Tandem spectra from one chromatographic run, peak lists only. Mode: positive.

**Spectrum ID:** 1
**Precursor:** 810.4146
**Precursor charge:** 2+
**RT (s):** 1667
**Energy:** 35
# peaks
666.0159(151),667.0030(44),680.0346(650),681.0613(151),722.3539(65),723.0309(131),728.1398(46),736.3259(767),
737.0912(999),788.1055(244),793.5689(75),801.5252(122),802.1466(307),994.3975(68),1065.4552(111),1066.5161(66),
1164.3589(249),1165.5098(169),1166.5925(42),1221.4977(103),1222.5798(68)

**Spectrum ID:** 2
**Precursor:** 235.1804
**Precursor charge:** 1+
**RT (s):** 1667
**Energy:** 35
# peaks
86.0460(999),87.0753(68),166.0551(209)

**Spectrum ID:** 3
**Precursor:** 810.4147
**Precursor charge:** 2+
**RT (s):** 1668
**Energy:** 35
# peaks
665.8870(66),666.6209(73),679.8098(265),680.5106(299),722.3450(67),723.1766(93),727.8239(41),736.6096(999),
737.5724(160),787.8447(74),788.6123(80),793.4921(72),801.7663(130),1065.4041(83),1164.5298(177),1165.5601(105),
1166.5177(44),1221.4971(74),1222.5516(56)

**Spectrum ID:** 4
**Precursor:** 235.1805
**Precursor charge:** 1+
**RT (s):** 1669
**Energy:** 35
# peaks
86.0747(999),87.0394(64),166.0984(172)

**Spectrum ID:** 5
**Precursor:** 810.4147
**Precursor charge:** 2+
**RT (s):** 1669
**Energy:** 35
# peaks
665.8862(71),666.5182(68),679.7603(272),680.5538(289),722.3878(65),723.1932(80),736.6219(999),737.4763(148),
738.1378(65),787.8415(67),788.5180(114),793.1736(49),801.2825(48),801.9724(271),1065.4258(84),1066.4619(45),
1164.5056(168),1165.4885(114),1166.5155(50),1221.4769(72),1222.5613(57)

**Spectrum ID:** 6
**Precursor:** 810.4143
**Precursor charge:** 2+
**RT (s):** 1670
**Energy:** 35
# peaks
308.2202(59),456.1508(43),665.8639(149),666.5187(148),679.7744(501),680.4951(524),681.3995(74),722.5948(212),
723.4078(55),727.7053(62),736.2811(999),736.9245(836),737.6014(360),788.0500(284),789.0984(63),793.5495(122),
801.7353(226),802.5559(48),994.2922(69),1065.4393(98),1066.5048(63),1164.4685(360),1165.4827(207),1166.5131(65),
1221.5302(162),1222.5089(111)

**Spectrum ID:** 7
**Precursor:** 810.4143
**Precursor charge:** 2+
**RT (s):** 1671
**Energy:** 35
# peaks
666.1733(108),680.0346(396),681.0346(96),722.6371(116),736.6241(999),737.6385(195),788.0404(122),788.9257(42),
801.7769(230),802.4700(102),1065.3440(80),1164.4402(166),1165.4506(100),1166.5144(41),1221.4684(57)

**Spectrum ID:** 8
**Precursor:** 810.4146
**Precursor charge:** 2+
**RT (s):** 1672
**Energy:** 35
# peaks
666.0281(214),679.8074(523),680.6073(440),722.5945(234),723.5105(45),728.1004(70),736.3326(916),737.0032(999),
738.1109(87),788.1049(310),793.1571(91),801.4177(57),802.0759(209),994.5617(55),1065.3530(129),1066.3518(63),
1164.4026(288),1165.5139(246),1166.5804(58),1221.4725(100),1222.5991(88),1223.6089(45)

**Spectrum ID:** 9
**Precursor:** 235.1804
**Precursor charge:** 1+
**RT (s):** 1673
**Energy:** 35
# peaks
86.0542(999),87.1207(68),166.0793(164)

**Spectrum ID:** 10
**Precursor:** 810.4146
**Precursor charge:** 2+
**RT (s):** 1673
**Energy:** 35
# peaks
456.2310(47),666.0201(194),667.0757(64),680.1081(824),681.1420(157),722.3694(121),723.0919(102),727.7347(52),
728.5676(41),736.3451(904),737.1190(999),788.1982(297),789.4045(40),792.7831(51),793.5463(104),794.5682(46),
801.5419(147),802.1562(361),994.3331(62),1065.3708(146),1066.4722(83),1164.3833(312),1165.4851(191),1166.5546(64),
1221.5493(127),1222.5652(84)

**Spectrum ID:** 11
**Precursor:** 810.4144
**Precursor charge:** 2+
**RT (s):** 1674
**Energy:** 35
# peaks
665.8365(84),666.5589(70),680.0579(480),681.0792(107),722.6526(152),736.5786(999),737.5338(221),788.0679(169),
788.8102(48),793.1490(60),794.0722(41),801.7729(300),802.4159(84),994.3928(45),1065.4512(92),1066.4971(61),
1164.4995(219),1165.4259(125),1221.4962(85),1222.4937(52)

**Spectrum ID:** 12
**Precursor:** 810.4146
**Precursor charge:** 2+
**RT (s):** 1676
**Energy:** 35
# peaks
666.1094(137),680.2288(567),722.5915(111),723.5645(44),736.5627(999),737.5411(195),788.0596(160),793.2088(64),
801.4326(46),802.0986(95),994.3771(44),1065.4131(72),1164.4224(183),1165.4836(110),1221.4714(86),1222.5375(41)

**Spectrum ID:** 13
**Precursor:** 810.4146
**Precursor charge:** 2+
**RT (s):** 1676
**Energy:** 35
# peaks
665.8115(112),666.6484(80),680.0359(779),680.9227(126),681.5615(61),722.6524(155),723.4971(50),727.6215(43),
736.4107(944),737.1129(999),788.1568(259),789.0742(73),792.7076(42),793.5707(98),801.8128(449),802.5309(106),
994.4088(72),995.3919(46),1065.4218(126),1066.4014(81),1164.4507(270),1165.4996(173),1166.5259(78),1221.5334(109),
1222.6316(81)

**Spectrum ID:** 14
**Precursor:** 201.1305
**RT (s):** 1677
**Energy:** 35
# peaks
77.0358(148),155.0104(74),183.0675(999)

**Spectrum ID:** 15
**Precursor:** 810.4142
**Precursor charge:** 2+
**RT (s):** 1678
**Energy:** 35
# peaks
308.3221(46),456.2147(44),666.0837(213),666.9964(45),680.0615(779),680.9938(189),722.3244(139),723.0923(134),
727.9121(84),736.2894(999),736.9063(854),737.5595(344),787.8155(143),788.4412(155),793.1068(94),793.8766(43),
801.7250(225),802.4928(53),994.3809(68),995.3875(45),1065.4395(127),1066.4409(64),1164.4285(360),1165.4954(175),
1166.5332(71),1221.5354(125),1222.5698(93)

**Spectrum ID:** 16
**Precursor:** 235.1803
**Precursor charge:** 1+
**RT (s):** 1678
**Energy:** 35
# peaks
86.0148(999),87.0656(67),166.0801(190)

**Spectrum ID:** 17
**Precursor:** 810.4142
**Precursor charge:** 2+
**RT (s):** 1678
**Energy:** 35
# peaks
666.0014(170),666.9259(75),680.0721(883),681.1100(137),722.6179(227),723.6812(78),736.3603(947),737.0508(999),
738.1487(109),787.9091(184),788.6421(133),793.5938(108),801.8234(438),802.6385(110),994.3777(53),1065.4949(143),
1066.5325(80),1164.5002(329),1165.5814(183),1166.5869(55),1221.4578(115),1222.5298(95),1223.5728(41)

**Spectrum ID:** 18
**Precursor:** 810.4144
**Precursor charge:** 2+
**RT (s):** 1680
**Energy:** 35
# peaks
666.0452(209),667.0266(59),679.7896(397),680.6348(535),722.6097(181),723.6011(53),728.0319(58),736.4044(999),
737.0328(748),737.9517(102),788.0536(232),789.0134(69),793.1631(89),794.0323(61),801.5374(96),802.1467(153),
994.3015(48),1065.4045(104),1066.3760(79),1164.4318(273),1165.4683(179),1166.4803(84),1221.4550(99),1222.5704(94)

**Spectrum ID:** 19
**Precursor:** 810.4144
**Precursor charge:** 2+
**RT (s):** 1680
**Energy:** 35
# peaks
308.2000(43),666.0658(228),667.1483(45),679.8251(409),680.5749(534),722.4562(130),723.1074(99),728.2192(58),
736.4147(999),737.0372(986),737.9796(135),788.0911(257),789.1217(90),793.5232(95),801.5374(166),802.1584(427),
994.3699(55),995.4866(47),1065.4169(130),1066.4508(78),1164.4583(338),1165.5312(199),1166.5229(77),1221.4933(113),
1222.5566(110)

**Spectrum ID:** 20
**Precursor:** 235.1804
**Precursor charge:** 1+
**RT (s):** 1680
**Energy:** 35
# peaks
86.0605(999),87.0968(64),166.0611(173)

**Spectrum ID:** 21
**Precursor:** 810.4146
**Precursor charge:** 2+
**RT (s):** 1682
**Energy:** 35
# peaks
308.1103(48),665.8497(121),666.5176(103),679.7902(469),680.5391(505),722.6185(198),723.5490(55),727.7444(85),
736.3669(999),737.1127(992),788.1033(262),788.9232(66),792.7314(40),793.6395(84),801.7737(206),802.5036(43),
994.3958(92),1065.4415(145),1066.5298(85),1164.5049(332),1165.5459(191),1166.5096(81),1221.5913(122),1222.6165(79)

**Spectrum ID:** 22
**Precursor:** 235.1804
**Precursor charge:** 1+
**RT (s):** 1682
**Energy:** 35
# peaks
86.0658(999),87.1111(55),166.0881(173)

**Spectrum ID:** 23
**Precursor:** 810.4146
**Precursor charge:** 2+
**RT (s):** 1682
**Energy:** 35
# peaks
666.0180(134),680.0447(477),680.9055(72),722.6052(152),736.5536(999),737.4332(186),738.0738(63),788.1232(193),
789.0460(59),793.4605(70),801.8301(282),802.4495(54),994.4332(47),1065.4034(80),1066.4293(46),1164.4565(159),
1165.4761(148),1166.4651(52),1221.4304(72),1222.4786(60)

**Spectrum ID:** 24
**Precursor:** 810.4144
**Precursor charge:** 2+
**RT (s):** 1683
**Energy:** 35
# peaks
666.0738(224),679.8736(448),680.5702(407),722.3987(79),723.0210(88),723.6650(42),727.7681(45),736.3072(798),
737.0309(999),737.9496(48),788.0944(226),789.0761(49),793.0411(51),793.7947(104),801.7596(188),802.5081(60),
994.3426(57),1065.4553(116),1066.4666(74),1164.5090(247),1165.5396(177),1166.4962(64),1221.5090(94),1222.5812(89)

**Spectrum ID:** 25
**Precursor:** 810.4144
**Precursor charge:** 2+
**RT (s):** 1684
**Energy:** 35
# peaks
666.1349(140),680.0514(526),681.0544(122),722.6229(135),736.5948(999),737.5590(254),787.7971(103),788.5861(135),
793.3051(68),801.7267(275),802.5927(82),994.3964(47),1065.3970(77),1066.3855(55),1164.4667(216),1165.6660(154),
1221.5149(86),1222.5659(46)

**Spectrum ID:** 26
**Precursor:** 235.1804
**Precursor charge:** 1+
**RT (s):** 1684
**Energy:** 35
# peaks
86.0752(999),166.0339(182)

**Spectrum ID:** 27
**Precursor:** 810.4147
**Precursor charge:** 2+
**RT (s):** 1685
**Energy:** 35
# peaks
666.0850(176),679.8869(476),680.5230(430),681.5276(48),722.3593(86),723.0177(132),727.6304(57),736.3157(866),
737.0586(999),788.0634(245),789.1003(56),793.1719(91),801.7919(210),994.4235(55),1065.4629(123),1066.4286(73),
1164.5144(276),1165.5103(175),1166.5377(68),1221.4841(94),1222.5504(70)

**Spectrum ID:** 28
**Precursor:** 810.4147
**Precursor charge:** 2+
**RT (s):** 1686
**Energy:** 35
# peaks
308.2753(43),666.0302(206),667.0080(66),680.0457(833),681.0445(173),722.4374(134),723.0850(91),728.5245(41),
736.3809(999),737.0485(967),737.9949(95),787.9817(240),789.0004(77),793.5029(90),801.3243(55),802.0282(473),
994.5049(70),995.4863(47),1065.4006(129),1066.4407(98),1164.4684(291),1165.5671(169),1166.5542(85),1221.5563(135),
1222.5487(77)

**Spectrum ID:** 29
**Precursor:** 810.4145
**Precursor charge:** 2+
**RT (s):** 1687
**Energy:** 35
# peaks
308.1898(40),666.0934(205),679.8117(423),680.4846(472),681.4728(48),722.6808(215),723.6884(44),727.7220(52),
736.3605(993),737.1171(999),787.8447(166),788.5922(127),792.7514(45),793.6623(104),801.7645(230),994.4207(63),
1065.4633(153),1066.5024(66),1164.5088(298),1165.4502(185),1166.4631(62),1221.5620(118),1222.6438(78)

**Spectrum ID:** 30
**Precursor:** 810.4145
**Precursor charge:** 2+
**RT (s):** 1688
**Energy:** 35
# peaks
666.0262(116),679.8365(276),680.4903(310),681.5466(51),722.7015(148),736.5952(999),737.6727(217),787.8273(87),
788.5860(81),793.0561(55),801.3618(60),802.0908(278),994.3671(50),1065.4258(89),1164.4204(205),1165.4863(123),
1166.5361(44),1221.4856(69),1222.6183(52)

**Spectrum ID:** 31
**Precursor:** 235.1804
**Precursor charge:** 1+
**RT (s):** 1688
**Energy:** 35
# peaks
86.0576(999),87.0895(56),166.0709(172)

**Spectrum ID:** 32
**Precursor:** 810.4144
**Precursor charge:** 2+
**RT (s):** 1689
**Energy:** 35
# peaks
666.0361(131),680.0562(487),681.0947(78),722.3537(101),723.1274(80),736.5764(999),737.5065(218),787.8351(124),
788.6544(94),793.1926(55),801.8271(178),1065.5034(69),1164.4180(183),1165.5175(123),1166.5850(40),1221.5052(69),
1222.5554(60)

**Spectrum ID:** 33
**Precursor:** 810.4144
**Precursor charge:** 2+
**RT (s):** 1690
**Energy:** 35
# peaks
308.2127(43),456.1624(46),665.8696(131),666.6553(140),679.8480(540),680.4540(340),681.1124(186),722.3765(125),
723.1081(151),728.0340(67),736.3110(999),736.9177(860),737.5889(346),787.9105(188),788.5772(195),793.1499(81),
794.0866(61),801.7739(426),802.5539(104),994.4109(64),995.4502(40),1065.4030(139),1066.5262(74),1164.4592(334),
1165.4954(233),1166.5353(59),1221.5193(141),1222.5300(77)

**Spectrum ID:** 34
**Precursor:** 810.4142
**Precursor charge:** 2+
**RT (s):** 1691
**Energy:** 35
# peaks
666.0344(241),667.0607(61),679.8124(439),680.5205(451),681.5916(43),722.6358(198),728.4048(53),736.2836(802),
737.0928(999),788.0873(220),792.7328(56),794.0995(52),801.7354(242),802.5037(52),994.4351(67),1065.5045(130),
1066.5052(45),1164.4508(246),1165.4778(182),1166.5654(72),1221.5051(109),1222.5923(83)

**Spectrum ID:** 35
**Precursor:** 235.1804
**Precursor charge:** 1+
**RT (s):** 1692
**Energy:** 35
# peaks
86.0683(999),87.0758(55),166.0486(153)

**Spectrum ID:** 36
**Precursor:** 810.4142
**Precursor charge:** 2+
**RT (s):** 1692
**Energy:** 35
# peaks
666.1007(214),680.0882(740),680.8985(99),681.5391(64),722.7328(195),727.8741(70),736.3777(908),737.0744(999),
738.0202(100),788.0880(267),789.1057(72),793.1130(94),794.0965(54),801.3553(64),802.0214(427),994.3939(64),
995.4659(41),1065.5032(149),1066.5393(75),1164.4446(291),1165.5337(189),1166.4685(55),1221.5046(115),1222.5356(105)

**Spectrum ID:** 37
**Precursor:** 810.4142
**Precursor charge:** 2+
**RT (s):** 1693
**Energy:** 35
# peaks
308.2029(46),665.8012(124),666.5655(145),679.7966(485),680.6016(499),722.3450(141),723.0787(120),727.7043(72),
736.3046(883),737.0909(999),787.8538(149),788.5941(140),793.3043(92),794.1246(82),801.6964(165),994.3931(59),
1065.4757(132),1066.4170(78),1164.4487(302),1165.4590(168),1166.5028(70),1221.4752(114),1222.5005(103)

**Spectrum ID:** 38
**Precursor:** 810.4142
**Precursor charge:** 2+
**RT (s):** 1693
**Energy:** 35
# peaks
456.2283(46),666.0916(205),680.0201(760),680.9528(132),681.6473(47),722.4557(106),723.1475(112),727.6817(51),
736.3749(999),737.1594(925),788.1197(260),788.8935(51),793.4653(83),801.7823(389),802.6016(125),994.3896(52),
1065.4081(125),1066.3348(54),1164.4471(258),1165.4880(203),1166.4303(76),1221.4476(109),1222.5193(89),1223.5396(42)

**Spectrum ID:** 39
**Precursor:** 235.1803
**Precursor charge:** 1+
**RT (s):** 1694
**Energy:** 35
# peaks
86.0612(999),87.0804(50),166.0947(168)

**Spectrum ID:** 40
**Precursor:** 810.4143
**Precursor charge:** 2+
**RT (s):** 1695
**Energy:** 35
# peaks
456.2365(43),666.1906(284),680.0691(880),681.1388(142),722.4442(151),723.0466(108),727.8788(70),736.3741(994),
737.1015(999),788.0433(260),788.9955(55),792.9759(69),793.9534(64),801.9109(255),994.3752(71),1065.4640(142),
1066.5190(90),1164.5520(260),1165.4761(193),1166.5203(42),1221.4729(162),1222.5394(85)

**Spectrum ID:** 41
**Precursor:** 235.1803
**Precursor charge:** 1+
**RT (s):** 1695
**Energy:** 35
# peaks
86.0793(999),87.0585(57),166.1245(175)

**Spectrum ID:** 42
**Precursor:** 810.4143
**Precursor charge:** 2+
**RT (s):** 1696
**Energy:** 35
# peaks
308.2922(44),456.2444(52),666.0144(187),667.0959(52),680.0497(838),681.1669(225),722.6310(220),728.0584(80),
736.3847(999),737.0572(967),738.0791(132),788.1127(272),788.9012(59),792.6949(59),793.6029(89),801.7731(499),
802.6192(126),994.3931(74),1065.3638(143),1066.4528(71),1164.4706(322),1165.4846(192),1166.4478(87),1221.4771(126),
1222.5166(102),1223.5970(52)

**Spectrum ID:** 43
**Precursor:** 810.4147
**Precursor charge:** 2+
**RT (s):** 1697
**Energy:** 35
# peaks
666.0458(136),680.0499(498),681.0816(104),722.5921(113),736.5690(999),737.4251(166),738.0402(44),788.1036(162),
792.9041(40),793.6628(52),801.7806(112),994.3528(44),1065.3864(85),1164.4658(186),1165.4854(105),1221.4198(79),
1222.5813(51)

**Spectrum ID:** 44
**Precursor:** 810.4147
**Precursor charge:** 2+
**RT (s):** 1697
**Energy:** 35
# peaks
666.0541(126),680.0507(465),681.0873(122),722.6122(106),736.6453(999),737.4406(152),738.1306(69),788.1169(158),
793.1885(59),794.1229(55),801.7505(276),802.4608(91),994.5099(47),1065.4027(66),1066.5249(41),1164.4749(181),
1165.4866(113),1166.4817(54),1221.5157(63),1222.5383(41)

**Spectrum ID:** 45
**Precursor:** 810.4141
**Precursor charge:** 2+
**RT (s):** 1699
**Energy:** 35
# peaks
665.8287(78),666.5900(63),680.0739(496),681.1027(84),722.5049(112),736.5738(999),737.5462(165),787.8011(93),
788.5519(81),793.1899(59),794.0116(41),801.8447(145),1065.4402(83),1066.4403(45),1164.3954(169),1165.5208(115),
1221.5811(68),1222.4778(47)

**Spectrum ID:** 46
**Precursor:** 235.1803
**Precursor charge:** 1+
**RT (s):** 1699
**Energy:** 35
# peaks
86.0259(999),87.0838(58),166.0806(169)

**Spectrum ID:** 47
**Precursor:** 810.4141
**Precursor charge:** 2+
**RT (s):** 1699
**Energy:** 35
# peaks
665.8371(84),666.4630(113),679.8726(482),680.5655(379),681.5671(54),722.4809(107),723.2931(112),727.6230(46),
736.3897(962),737.1346(999),787.7786(139),788.4763(204),793.0624(54),794.0345(65),802.0102(543),994.4078(75),
1065.3649(124),1066.4619(61),1164.4624(258),1165.4536(186),1166.4180(62),1221.4396(113),1222.5149(66)

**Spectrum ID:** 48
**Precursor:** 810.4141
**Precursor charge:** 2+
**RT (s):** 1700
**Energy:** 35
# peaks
308.2281(45),666.0480(217),666.8553(59),680.0848(826),680.8798(110),681.4974(51),722.3481(135),723.0617(128),
727.7991(59),736.2824(919),737.0923(999),787.8133(171),788.4247(99),789.1334(73),793.1071(90),793.8539(48),
801.7251(224),802.4473(42),994.4370(65),1065.4143(107),1066.4070(72),1164.4912(305),1165.4937(202),1166.5920(71),
1221.6672(121),1222.5310(68)

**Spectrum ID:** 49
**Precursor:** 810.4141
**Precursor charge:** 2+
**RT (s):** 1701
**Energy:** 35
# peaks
666.0335(119),680.0992(497),681.0759(96),722.6790(137),736.5952(999),737.6010(186),787.8491(97),788.6275(90),
793.2631(43),801.8474(261),802.5322(68),1065.4863(88),1066.4780(57),1164.4185(190),1165.4294(131),1166.5261(41),
1221.4884(81),1222.5354(43)

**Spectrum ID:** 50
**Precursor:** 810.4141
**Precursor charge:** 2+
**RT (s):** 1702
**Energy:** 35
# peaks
308.1791(42),665.8180(137),666.5357(91),680.0372(800),681.0121(161),722.6567(200),723.4090(44),728.1376(77),
736.3871(999),737.1212(979),787.9133(153),788.5721(105),792.8991(50),793.5471(74),801.3776(96),802.0506(212),
994.3221(70),1065.4148(128),1066.4504(86),1164.4548(327),1165.4998(185),1166.4419(57),1221.5321(133),1222.4894(59),
1223.3970(44)

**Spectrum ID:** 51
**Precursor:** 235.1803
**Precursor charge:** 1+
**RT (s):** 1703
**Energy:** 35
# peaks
86.0541(999),87.1067(50),166.0642(207)

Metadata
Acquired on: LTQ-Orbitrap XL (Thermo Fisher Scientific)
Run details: blank or medium control
Project: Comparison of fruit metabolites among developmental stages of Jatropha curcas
